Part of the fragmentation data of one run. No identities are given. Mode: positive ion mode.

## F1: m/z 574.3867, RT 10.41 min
<mz_array>115.077 157.123 158.127 215.163 229.153 255.158 273.209 331.249 371.239 429.283 487.322 545.363 572.036 574.387</mz_array>
<intensity_array>0.032 0.148 0.020 0.058 0.023 0.025 0.021 0.017 0.034 0.035 0.027 0.023 0.016 1.000</intensity_array>

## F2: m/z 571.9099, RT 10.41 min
<mz_array>115.075 157.123 175.133 215.166 229.152 233.175 295.190 371.244 429.285 469.313 487.324 563.379 568.567 569.571</mz_array>
<intensity_array>0.191 1.000 0.191 0.326 0.149 0.124 0.161 0.335 0.154 0.132 0.150 0.115 0.142 0.355</intensity_array>

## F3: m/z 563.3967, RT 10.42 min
<mz_array>99.084 115.077 157.124 158.127 215.163 281.299 282.280 299.305 309.327 310.312 327.338 527.364 560.521 561.528</mz_array>
<intensity_array>0.184 0.135 0.618 0.125 0.168 0.176 0.904 0.464 0.194 1.000 0.370 0.135 0.315 0.156</intensity_array>

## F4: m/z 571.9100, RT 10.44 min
<mz_array>115.077 157.123 158.124 177.119 215.164 233.174 285.299 371.240 429.284 469.314 487.326 527.352 568.561 569.566</mz_array>
<intensity_array>0.139 1.000 0.102 0.079 0.244 0.104 0.079 0.316 0.118 0.104 0.107 0.079 0.125 0.119</intensity_array>

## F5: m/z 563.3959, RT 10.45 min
<mz_array>117.093 157.124 215.165 233.173 282.278 295.190 299.305 310.310 327.332 371.240 429.286 560.518 561.405 561.521</mz_array>
<intensity_array>0.153 0.640 0.167 0.178 0.748 0.159 0.287 0.619 0.204 0.317 0.198 1.000 0.204 0.273</intensity_array>

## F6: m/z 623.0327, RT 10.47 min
<mz_array>289.944 331.953 351.961 393.970 413.976 415.973 455.988 457.983 475.994 477.990 540.006 541.008 558.016 623.032</mz_array>
<intensity_array>0.058 0.091 0.061 0.212 0.138 0.127 0.184 0.061 0.171 0.394 0.990 0.128 0.344 1.000</intensity_array>

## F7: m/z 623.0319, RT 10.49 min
<mz_array>289.946 331.954 351.963 393.970 413.977 415.973 455.987 457.985 475.994 477.991 540.006 541.009 558.017 623.032</mz_array>
<intensity_array>0.047 0.090 0.087 0.178 0.126 0.128 0.171 0.068 0.206 0.338 0.976 0.113 0.309 1.000</intensity_array>

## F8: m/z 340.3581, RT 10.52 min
<mz_array>97.100 100.074 102.089 134.095 135.101 151.146 172.169 200.202 214.213 228.232 267.193 294.176 338.283 340.357</mz_array>
<intensity_array>0.032 0.025 0.033 0.128 0.051 0.023 0.024 0.024 0.034 0.032 0.041 0.044 0.594 1.000</intensity_array>

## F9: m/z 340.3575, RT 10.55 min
<mz_array>97.107 100.075 102.091 114.091 134.098 135.099 152.145 172.173 267.198 268.207 293.185 294.167 338.284 340.357</mz_array>
<intensity_array>0.040 0.051 0.036 0.036 0.188 0.040 0.039 0.039 0.094 0.061 0.047 0.068 0.771 1.000</intensity_array>

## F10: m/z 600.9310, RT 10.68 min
<mz_array>99.084 115.075 117.090 157.122 158.125 175.132 215.166 233.174 273.205 295.186 353.232 371.237 429.285 487.320</mz_array>
<intensity_array>0.083 0.090 0.113 1.000 0.151 0.101 0.302 0.196 0.117 0.080 0.108 0.151 0.176 0.123</intensity_array>

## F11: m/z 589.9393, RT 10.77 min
<mz_array>157.123 158.124 233.175 247.202 255.156 295.195 310.304 349.250 371.240 429.285 476.104 586.455 587.441 587.548</mz_array>
<intensity_array>0.410 0.066 0.085 0.059 0.134 0.063 0.230 0.063 0.173 0.120 0.053 0.052 0.072 1.000</intensity_array>

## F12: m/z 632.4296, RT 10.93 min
<mz_array>101.103 115.077 157.121 177.118 215.166 233.176 273.206 295.187 353.235 429.280 449.293 487.324 630.257 632.430</mz_array>
<intensity_array>0.034 0.078 0.171 0.040 0.139 0.043 0.033 0.077 0.035 0.054 0.035 0.039 0.032 1.000</intensity_array>

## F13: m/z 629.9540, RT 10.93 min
<mz_array>157.123 158.124 177.118 215.166 255.155 299.062 355.069 371.241 389.260 429.281 487.333 505.331 559.515 603.397</mz_array>
<intensity_array>1.000 0.078 0.081 0.399 0.081 0.084 0.091 0.172 0.124 0.199 0.111 0.093 0.099 0.082</intensity_array>

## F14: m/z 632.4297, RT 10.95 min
<mz_array>115.076 117.095 157.122 158.125 206.136 215.166 216.173 273.203 353.232 371.245 429.286 469.321 487.321 632.429</mz_array>
<intensity_array>0.023 0.026 0.101 0.020 0.019 0.041 0.013 0.026 0.023 0.023 0.034 0.013 0.013 1.000</intensity_array>

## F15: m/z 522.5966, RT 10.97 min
<mz_array>149.063 189.164 210.111 216.069 295.152 298.344 404.264 447.250 522.601</mz_array>
<intensity_array>0.048 0.055 0.051 0.059 0.078 0.062 0.046 0.046 1.000</intensity_array>

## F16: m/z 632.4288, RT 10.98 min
<mz_array>157.122 158.127 206.139 215.165 255.155 353.231 371.240 411.276 429.281 469.314 487.320 545.367 603.410 632.430</mz_array>
<intensity_array>0.075 0.008 0.026 0.031 0.007 0.009 0.014 0.010 0.014 0.007 0.010 0.008 0.007 1.000</intensity_array>

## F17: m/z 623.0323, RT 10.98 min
<mz_array>267.940 289.944 331.954 351.962 393.971 413.977 415.974 455.986 475.995 477.990 540.005 541.006 558.015 623.032</mz_array>
<intensity_array>0.061 0.105 0.099 0.090 0.216 0.152 0.177 0.220 0.245 0.369 0.913 0.100 0.349 1.000</intensity_array>

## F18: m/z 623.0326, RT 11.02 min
<mz_array>287.950 289.945 329.959 331.957 393.969 413.974 415.972 455.988 475.990 477.989 540.006 541.010 558.016 623.032</mz_array>
<intensity_array>0.072 0.117 0.092 0.103 0.277 0.115 0.147 0.217 0.203 0.409 1.000 0.124 0.344 0.987</intensity_array>

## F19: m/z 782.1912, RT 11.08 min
<mz_array>223.066 224.063 287.009 299.067 300.059 301.067 355.071 356.072 357.067 358.074 359.064 362.030 431.081 782.185</mz_array>
<intensity_array>0.196 0.215 0.168 0.162 0.228 0.159 0.390 0.204 0.271 0.222 0.152 0.354 0.271 1.000</intensity_array>

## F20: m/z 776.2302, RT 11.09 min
<mz_array>167.053 223.063 224.065 225.042 285.009 299.063 300.063 355.071 356.073 359.028 360.033 371.101 373.081 429.085</mz_array>
<intensity_array>0.135 0.378 0.120 0.141 0.264 0.693 0.140 1.000 0.302 0.440 0.133 0.224 0.165 0.156</intensity_array>

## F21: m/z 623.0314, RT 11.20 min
<mz_array>331.953 351.966 353.957 393.969 413.976 415.974 455.985 457.981 475.990 477.990 540.007 541.006 558.015 623.034</mz_array>
<intensity_array>0.247 0.086 0.078 0.270 0.173 0.165 0.291 0.083 0.272 0.549 1.000 0.155 0.507 0.977</intensity_array>

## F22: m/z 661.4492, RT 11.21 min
<mz_array>115.076 157.121 215.168 233.178 237.152 293.206 371.243 495.265 527.343 659.206 659.387 659.464 659.555 661.451</mz_array>
<intensity_array>0.073 0.199 0.165 0.081 0.075 0.072 0.076 0.122 0.088 0.108 0.072 0.107 0.105 1.000</intensity_array>

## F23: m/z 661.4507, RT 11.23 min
<mz_array>157.122 175.136 177.118 215.164 255.156 273.204 313.199 429.277 430.283 487.326 495.263 551.321 659.510 661.449</mz_array>
<intensity_array>0.207 0.061 0.055 0.115 0.070 0.082 0.052 0.059 0.069 0.050 0.051 0.049 0.050 1.000</intensity_array>

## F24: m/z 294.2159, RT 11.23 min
<mz_array>95.062 125.073 126.070 134.098 137.069 191.115 193.131 221.164 247.143 248.152 249.159 250.158 292.199 294.217</mz_array>
<intensity_array>0.084 0.295 0.086 0.254 0.223 0.137 0.184 0.568 0.161 0.181 1.000 0.116 0.142 0.528</intensity_array>

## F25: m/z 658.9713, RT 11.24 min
<mz_array>115.075 132.093 157.123 177.119 215.163 273.209 274.208 353.230 371.245 429.286 430.275 469.318 585.391 656.281</mz_array>
<intensity_array>0.149 0.149 1.000 0.136 0.299 0.184 0.109 0.151 0.179 0.217 0.119 0.106 0.113 0.134</intensity_array>

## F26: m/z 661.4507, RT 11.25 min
<mz_array>115.075 157.122 158.123 206.140 215.165 255.159 273.207 353.232 429.284 469.307 487.320 659.443 659.478 661.450</mz_array>
<intensity_array>0.021 0.096 0.033 0.031 0.079 0.036 0.027 0.022 0.028 0.022 0.027 0.021 0.022 1.000</intensity_array>

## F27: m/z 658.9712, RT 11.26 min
<mz_array>99.080 115.077 157.123 177.118 206.140 215.164 273.208 274.219 295.188 371.241 372.248 411.274 429.277 487.323</mz_array>
<intensity_array>0.119 0.157 1.000 0.094 0.064 0.342 0.141 0.070 0.138 0.124 0.064 0.075 0.141 0.104</intensity_array>

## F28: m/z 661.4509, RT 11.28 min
<mz_array>157.123 158.127 177.123 206.140 215.167 233.175 244.132 255.148 295.186 371.241 429.277 545.362 659.464 661.450</mz_array>
<intensity_array>0.101 0.012 0.018 0.024 0.029 0.014 0.011 0.010 0.012 0.026 0.020 0.012 0.012 1.000</intensity_array>

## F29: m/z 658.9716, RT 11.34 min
<mz_array>99.080 117.091 157.123 158.126 177.118 206.139 215.163 233.173 235.160 273.203 353.228 371.238 429.281 487.320</mz_array>
<intensity_array>0.112 0.175 1.000 0.225 0.110 0.201 0.308 0.191 0.101 0.121 0.130 0.226 0.169 0.087</intensity_array>

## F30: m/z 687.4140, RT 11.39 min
<mz_array>155.105 213.108 272.255 279.151 311.130 365.178 375.105 405.229 481.243 515.365 643.228 646.360 685.435 687.414</mz_array>
<intensity_array>0.035 0.036 0.032 0.033 0.035 0.034 0.031 0.048 0.039 0.076 0.032 0.038 0.137 1.000</intensity_array>

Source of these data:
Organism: Cutibacterium acnes and Staphylococcus aureus
MS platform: maXis
Study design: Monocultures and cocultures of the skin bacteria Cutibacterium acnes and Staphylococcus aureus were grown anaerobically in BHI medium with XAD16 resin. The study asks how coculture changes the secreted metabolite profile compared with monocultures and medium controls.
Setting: anaerobic
Method: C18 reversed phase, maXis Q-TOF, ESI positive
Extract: methanol-water (4:1)
Medium: BHI with XAD16
Strain: KPA171202 and JE2
Material: culture XAD16 extract
Treatment: coculture
Study: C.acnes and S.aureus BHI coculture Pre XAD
